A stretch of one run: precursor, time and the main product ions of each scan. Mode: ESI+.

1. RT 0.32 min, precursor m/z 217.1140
peak_list <- data.frame(mz = c(117.1181, 128.9914, 130.0559, 133.9220, 141.0642, 142.0160, 154.0151, 159.0569, 173.0191, 176.9546, 177.0128, 177.0658, 197.0977, 199.0021, 201.0483, 210.8318, 215.0892, 215.1372),
  intensity = c(70, 76, 70, 100, 75, 68, 97, 73, 100, 71, 73, 71, 86, 80, 76, 80, 73, 83))

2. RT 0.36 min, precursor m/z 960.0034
peak_list <- data.frame(mz = c(141.1683, 175.1170, 181.0710, 210.0466, 249.0668, 309.9656, 412.9380, 439.1416, 463.1056, 499.0486, 588.9629, 609.0092, 655.9668, 667.5312, 716.4658, 731.0709, 791.0433, 957.9551),
  intensity = c(65, 94, 100, 94, 88, 83, 87, 63, 69, 77, 67, 71, 92, 77, 77, 65, 87, 79))

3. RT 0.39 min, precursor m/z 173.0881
peak_list <- data.frame(mz = c(98.0418, 109.0647, 113.0788, 123.8786, 129.0661, 129.1316, 132.0013, 133.9312, 133.9505, 138.0551, 155.0344, 155.1186, 158.1172),
  intensity = c(92, 54, 42, 70, 100, 38, 94, 98, 28, 84, 52, 78, 64))

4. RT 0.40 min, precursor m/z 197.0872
peak_list <- data.frame(mz = c(93.0795, 108.9400, 125.0686, 133.0873, 148.1013, 151.0364, 152.1046, 153.0510, 154.9823, 158.0021, 158.9591, 158.9792, 159.0093, 164.0601, 177.1135, 179.1454, 195.0732, 195.1172),
  intensity = c(28, 69, 37, 100, 27, 37, 41, 57, 49, 57, 31, 40, 50, 38, 41, 43, 40, 36))

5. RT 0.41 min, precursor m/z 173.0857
peak_list <- data.frame(mz = c(96.9434, 108.9359, 113.0725, 116.9803, 117.0169, 119.0811, 132.0997, 144.0820, 151.0340, 155.0716, 155.1062, 156.0048, 157.0904, 159.0824, 171.0614),
  intensity = c(48, 39, 40, 45, 59, 57, 64, 37, 72, 72, 90, 43, 57, 100, 39))

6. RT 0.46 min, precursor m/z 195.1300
peak_list <- data.frame(mz = c(113.9396, 129.0841, 133.0850, 141.0642, 147.0182, 151.9622, 154.9872, 155.0616, 159.1071, 163.0421, 167.0765, 177.0105, 182.0309, 189.0513, 189.2320),
  intensity = c(60, 79, 68, 70, 61, 72, 86, 23, 61, 70, 26, 63, 42, 100, 9))

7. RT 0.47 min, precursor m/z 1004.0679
peak_list <- data.frame(mz = c(176.1005, 365.1016, 404.0210, 758.0958, 760.6075, 773.1891, 776.5017, 788.3864, 795.4819, 807.0186, 811.0374, 811.7857, 825.0678, 884.9778, 900.5207, 943.9988, 945.0225, 982.4218),
  intensity = c(34, 22, 31, 28, 24, 28, 22, 30, 23, 36, 37, 25, 22, 21, 28, 100, 39, 25))

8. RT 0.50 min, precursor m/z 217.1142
peak_list <- data.frame(mz = c(128.0033, 132.0995, 137.0443, 155.0317, 155.0739, 157.0807, 158.0795, 160.0019, 163.1182, 165.0914, 167.0147, 173.0503, 186.9338, 191.0567, 196.9998, 197.0584, 215.0861),
  intensity = c(51, 35, 20, 49, 57, 100, 41, 55, 53, 35, 31, 72, 49, 50, 34, 76, 34))

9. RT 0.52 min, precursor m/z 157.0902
peak_list <- data.frame(mz = c(75.0852, 97.9669, 106.9962, 110.0703, 111.0773, 112.0020, 113.0660, 116.9788, 126.0475, 135.9516, 137.0303, 137.9240, 138.9496, 141.9613, 143.0208, 146.9771, 147.0519),
  intensity = c(27, 31, 36, 100, 34, 16, 28, 64, 31, 42, 16, 29, 29, 21, 15, 5, 35))

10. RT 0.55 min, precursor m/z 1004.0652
peak_list <- data.frame(mz = c(203.0594, 324.1347, 334.8995, 445.1417, 544.9035, 547.5081, 623.9453, 702.9198, 736.9091, 762.9415, 781.8342, 818.8201, 820.0164, 852.4081, 870.0569, 943.9951, 945.9094, 946.0256),
  intensity = c(30, 27, 31, 35, 26, 39, 32, 36, 32, 40, 30, 32, 40, 31, 38, 100, 27, 34))

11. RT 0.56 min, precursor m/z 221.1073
peak_list <- data.frame(mz = c(90.0517, 120.0795, 133.1033, 169.0061, 173.0514, 177.0657, 179.1239, 187.1135, 187.2061, 201.9889, 219.1363, 221.1108),
  intensity = c(40, 37, 31, 46, 100, 44, 35, 19, 15, 31, 58, 30))

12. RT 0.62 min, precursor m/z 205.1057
peak_list <- data.frame(mz = c(115.0511, 118.0643, 126.0475, 132.0801, 144.0412, 144.0893, 146.0677, 151.0729, 157.9994, 158.0845, 159.0894, 170.0217, 170.0635, 177.0286, 188.0727, 189.0763, 189.1032, 203.1396),
  intensity = c(17, 17, 17, 18, 17, 17, 43, 21, 18, 18, 19, 17, 28, 17, 100, 47, 22, 34))

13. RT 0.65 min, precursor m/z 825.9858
peak_list <- data.frame(mz = c(205.0950, 329.0149, 347.2220, 369.1126, 467.0190, 520.1160, 523.0383, 569.1328, 605.4875, 608.8710, 616.0467, 640.0543, 670.5623, 704.0388, 748.1668, 791.7759, 793.9893, 820.8314),
  intensity = c(84, 60, 68, 72, 78, 70, 72, 76, 86, 68, 60, 64, 82, 64, 98, 76, 80, 100))

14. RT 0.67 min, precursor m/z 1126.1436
peak_list <- data.frame(mz = c(118.0632, 157.0852, 188.0720, 189.0731, 203.0622, 205.1021, 227.0837, 423.2730, 492.2691, 664.0282, 843.7842, 861.9807, 871.9771, 921.9950, 926.5033, 934.5955, 1018.8430, 1024.8673),
  intensity = c(50, 50, 100, 40, 38, 78, 40, 40, 33, 31, 39, 33, 28, 84, 31, 31, 32, 27))

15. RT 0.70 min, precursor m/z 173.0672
peak_list <- data.frame(mz = c(79.0117, 95.9387, 110.9724, 113.0342, 115.0361, 120.9763, 121.8930, 130.0353, 130.9720, 131.0084, 131.9714, 131.9989, 155.1060, 155.9797, 158.0094, 158.1144, 164.8791),
  intensity = c(56, 100, 96, 88, 80, 34, 60, 84, 100, 48, 68, 70, 90, 70, 76, 70, 94))

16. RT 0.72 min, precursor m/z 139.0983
peak_list <- data.frame(mz = c(80.8979, 98.9601, 110.0101, 119.9759, 120.9566, 121.9750, 129.1156),
  intensity = c(22, 96, 78, 78, 80, 100, 87))

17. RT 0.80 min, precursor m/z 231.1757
peak_list <- data.frame(mz = c(97.9963, 116.9285, 135.0966, 139.9906, 140.9931, 152.0700, 158.9588, 160.9901, 162.9732, 174.9902, 180.9930, 183.1151, 184.1140, 188.1192, 190.9675, 197.0611, 229.1208, 229.1556),
  intensity = c(53, 48, 46, 42, 53, 45, 50, 42, 58, 45, 48, 46, 70, 42, 71, 52, 87, 100))

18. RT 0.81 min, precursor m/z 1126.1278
peak_list <- data.frame(mz = c(110.0915, 188.0751, 205.0972, 249.0631, 274.0803, 501.0724, 541.0402, 771.7003, 778.7482, 905.4111, 914.8609, 922.0056, 922.3098, 925.6368, 929.9892, 943.9875, 944.5380, 988.7180),
  intensity = c(63, 100, 40, 47, 41, 33, 48, 38, 52, 82, 57, 60, 39, 41, 37, 46, 39, 46))

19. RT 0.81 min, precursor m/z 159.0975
peak_list <- data.frame(mz = c(99.9345, 106.9941, 114.0584, 116.9784, 127.8861, 131.0722, 139.0762, 143.0064, 143.0636, 147.9388, 157.0849),
  intensity = c(11, 11, 14, 15, 5, 12, 13, 13, 14, 11, 100))

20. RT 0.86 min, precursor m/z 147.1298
peak_list <- data.frame(mz = c(95.0306, 103.9570, 104.0199, 105.0291, 108.0837, 109.0625, 111.1045, 128.9484, 128.9936, 129.1156, 130.0070, 141.0593, 141.1444),
  intensity = c(40, 37, 13, 32, 54, 38, 40, 25, 40, 100, 46, 45, 36))

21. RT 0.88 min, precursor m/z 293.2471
peak_list <- data.frame(mz = c(98.0909, 112.1115, 121.0638, 129.0116, 142.1275, 157.1125, 159.9942, 160.1333, 161.1396, 162.0551, 205.0264, 205.0491, 222.2543, 249.9967, 251.0425, 257.0309, 273.2160, 293.2432),
  intensity = c(7, 8, 8, 8, 8, 10, 9, 34, 19, 7, 8, 10, 8, 8, 7, 8, 15, 100))

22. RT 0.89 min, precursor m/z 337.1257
peak_list <- data.frame(mz = c(188.0709, 192.9758, 195.9591, 201.0903, 206.1020, 299.1884, 319.2800, 320.2800, 335.0813, 335.2234),
  intensity = c(85, 81, 54, 88, 62, 67, 85, 100, 54, 79))

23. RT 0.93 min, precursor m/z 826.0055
peak_list <- data.frame(mz = c(157.0801, 250.1478, 355.9006, 435.8440, 493.0462, 582.8825, 596.9282, 646.9041, 666.0652, 677.0395, 705.7394, 712.0659, 739.0114, 764.6622, 779.6147, 806.6952, 822.0170, 824.4951),
  intensity = c(73, 94, 61, 78, 73, 67, 80, 100, 49, 69, 78, 67, 63, 88, 90, 96, 53, 65))

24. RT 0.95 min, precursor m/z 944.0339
peak_list <- data.frame(mz = c(232.1132, 283.1851, 468.9601, 514.4306, 689.6702, 698.9937, 705.7498, 712.7031, 777.8875, 813.0891, 826.4562, 869.8270),
  intensity = c(80, 20, 57, 33, 89, 54, 83, 63, 24, 100, 83, 33))

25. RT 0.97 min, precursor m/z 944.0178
peak_list <- data.frame(mz = c(117.9853, 135.0017, 249.0569, 328.1668, 378.9688, 445.1077, 475.1128, 479.1554, 574.1567, 702.0014, 706.5380, 714.2183, 756.0141, 764.5247, 814.8721, 823.1187, 850.0616, 854.0931),
  intensity = c(60, 87, 60, 79, 57, 91, 77, 64, 85, 100, 74, 64, 66, 58, 53, 72, 55, 62))

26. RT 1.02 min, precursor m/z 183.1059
peak_list <- data.frame(mz = c(95.9660, 97.9688, 110.8403, 113.9674, 114.9614, 133.0159, 137.0535, 140.9515, 141.9584, 143.9610, 149.0616, 151.0704, 155.0713, 164.0650, 165.9772, 167.0660, 167.1149, 181.0752),
  intensity = c(72, 46, 67, 49, 49, 47, 45, 61, 100, 95, 63, 57, 85, 51, 51, 49, 58, 47))

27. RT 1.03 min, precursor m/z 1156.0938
peak_list <- data.frame(mz = c(135.0041, 235.0622, 236.0593, 387.1364, 545.9860, 855.4548, 869.0001, 891.9704, 907.9760, 914.9875, 920.0208, 930.6328, 944.0035, 1021.8940, 1040.4581, 1093.8531, 1115.5746, 1143.6525),
  intensity = c(41, 100, 50, 34, 33, 34, 32, 30, 50, 49, 38, 39, 42, 36, 43, 34, 31, 45))

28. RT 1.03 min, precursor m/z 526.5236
peak_list <- data.frame(mz = c(176.9755, 231.9890, 282.1280, 285.1713, 299.2677, 303.9541, 364.9149, 365.1316, 377.1774, 436.0852, 440.7301, 448.1991, 452.9852, 464.1417, 465.1620, 469.0077, 524.5820),
  intensity = c(76, 69, 25, 76, 86, 63, 18, 75, 65, 100, 37, 43, 57, 69, 65, 69, 71))

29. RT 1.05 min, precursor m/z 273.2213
peak_list <- data.frame(mz = c(120.9566, 141.0522, 170.9831, 182.8747, 216.1350, 219.1266, 221.0320, 251.9515, 253.1596, 257.2479, 271.0674, 271.0904, 273.2220),
  intensity = c(72, 71, 80, 33, 72, 54, 64, 66, 100, 54, 61, 41, 90))

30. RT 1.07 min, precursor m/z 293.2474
peak_list <- data.frame(mz = c(140.1084, 150.8919, 160.0119, 160.1340, 161.1367, 172.0621, 181.0520, 221.9519, 227.0897, 235.0545, 245.0345, 246.9728, 273.2156, 275.1951, 276.1334, 281.1094, 284.1841, 293.2464),
  intensity = c(10, 9, 13, 100, 15, 17, 13, 14, 12, 9, 20, 12, 11, 14, 10, 11, 10, 85))

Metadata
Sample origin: Homo sapiens
Acquired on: maXis
Clinical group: healthy
Extract: ethanol-water (1:1)
Material: skin swab
Method: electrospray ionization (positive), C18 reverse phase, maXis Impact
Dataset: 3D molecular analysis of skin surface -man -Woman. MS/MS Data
